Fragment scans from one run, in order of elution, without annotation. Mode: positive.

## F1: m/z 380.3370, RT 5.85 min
strong (>30%): 195.2030
medium (5-30%): 85.0020 91.0370 107.0411 107.8710 113.0340 133.1550 177.0430 194.9010 328.0350 340.0570 362.8850 363.1960
weak (<5%): 108.8431 150.9480 170.1970

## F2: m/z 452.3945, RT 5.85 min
strong (>30%): 238.9250 239.2530
medium (5-30%): 89.0000 112.8931 123.9041 133.0360 163.0950 180.8600 219.7780 255.2190 265.1731 267.1620 270.8220 275.2151 316.7750 366.8110 435.3330

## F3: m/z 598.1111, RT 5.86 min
strong (>30%): 358.9190 563.0701
medium (5-30%): 219.0700 223.0591 287.0091 325.9780 334.6560 340.8811 341.3330 356.7810 357.2961 382.1360 401.3000 419.1740 423.3450 474.9700 475.9980 540.8310
weak (<5%): 166.1970 190.7830 291.2290 580.8650

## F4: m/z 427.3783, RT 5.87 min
strong (>30%): 427.3730
medium (5-30%): 70.9981 84.9730 101.0311 111.1300 129.1360 203.1651 287.1691
weak (<5%): 147.0540 174.0160 226.7400 233.1020 244.7980 251.0560 255.0881 269.8360 312.9531 345.7300 346.2460 365.2800 392.3101 410.2650

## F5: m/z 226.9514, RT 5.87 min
strong (>30%): 84.9410 90.9881
medium (5-30%): 114.9360 125.9911 143.8820 149.0681 158.8691 209.2420
weak (<5%): 104.8960 121.0171 123.0370 142.1110 152.9740 191.0530 199.2050 210.0800

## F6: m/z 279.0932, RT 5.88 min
strong (>30%): 149.0440 218.9420 222.9171 251.0431
medium (5-30%): 57.0720 105.0510 139.0330 166.8640 195.0641 201.0620 222.0750
weak (<5%): 261.8550

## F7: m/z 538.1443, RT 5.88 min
strong (>30%): 223.0632 281.0505
medium (5-30%): 225.0422 297.0820 299.0615 503.1064 521.1176
weak (<5%): 80.1041 158.9634 278.0164 339.2107 341.2596 341.3562 431.2592 456.8081 487.7544 508.8751

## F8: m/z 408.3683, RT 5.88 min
strong (>30%): 89.0190 195.1600 391.2910
medium (5-30%): 80.8850 84.9710 90.9030 105.0891 133.0200 143.0740 149.1250 183.0570 205.1240 221.1970 223.0960 257.2070 271.0700 273.1021 315.2150 319.2501 373.4370
weak (<5%): 82.9551 119.0380

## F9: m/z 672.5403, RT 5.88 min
strong (>30%): 89.0651 133.0980 165.0130 177.0500 291.2120 403.2690 529.2040 529.5170 655.5521
medium (5-30%): 85.0450 209.0720 222.9210 245.0681 247.2821 281.2770 298.9840 385.3200 470.4800 528.5050 530.0450 655.0430 656.5520

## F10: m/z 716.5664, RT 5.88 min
strong (>30%): 89.0900 105.0430 133.0730 291.2071 573.4180 699.4301
medium (5-30%): 87.0341 130.9650 225.1770 247.1300 265.1840 272.8440 334.8850 339.2191 341.0530 354.9950 447.2990 529.2120 574.2361 575.4880 595.3820 699.7770

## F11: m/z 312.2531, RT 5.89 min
strong (>30%): 183.0860
medium (5-30%): 89.0510 121.1220 132.9380 174.9160 179.0630 191.1721 192.2100 212.1040 294.7570
weak (<5%): 99.0210 252.1610

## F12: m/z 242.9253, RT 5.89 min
strong (>30%): 106.8781 183.9780
medium (5-30%): 108.9170 121.0100 124.1500 156.0401 159.8951 161.0080 182.9440 198.1980 216.1710 230.0800

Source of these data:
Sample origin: Komagataella phaffii
Mass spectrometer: Orbitrap ID-X
Study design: Lipidomics of the yeast Komagataella phaffii by reverse-phase LC-MS/MS and MSn on an Orbitrap ID-X. The data set serves lipid annotation using MS3 fragmentation; no experimental groups are compared.
Method: reverse phase, positive mode, MSn (MS3) on Orbitrap ID-X
Material: yeast cells
Data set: Komagataella phaffii lipids RP IDX
Tags: yeast, RP, lipids
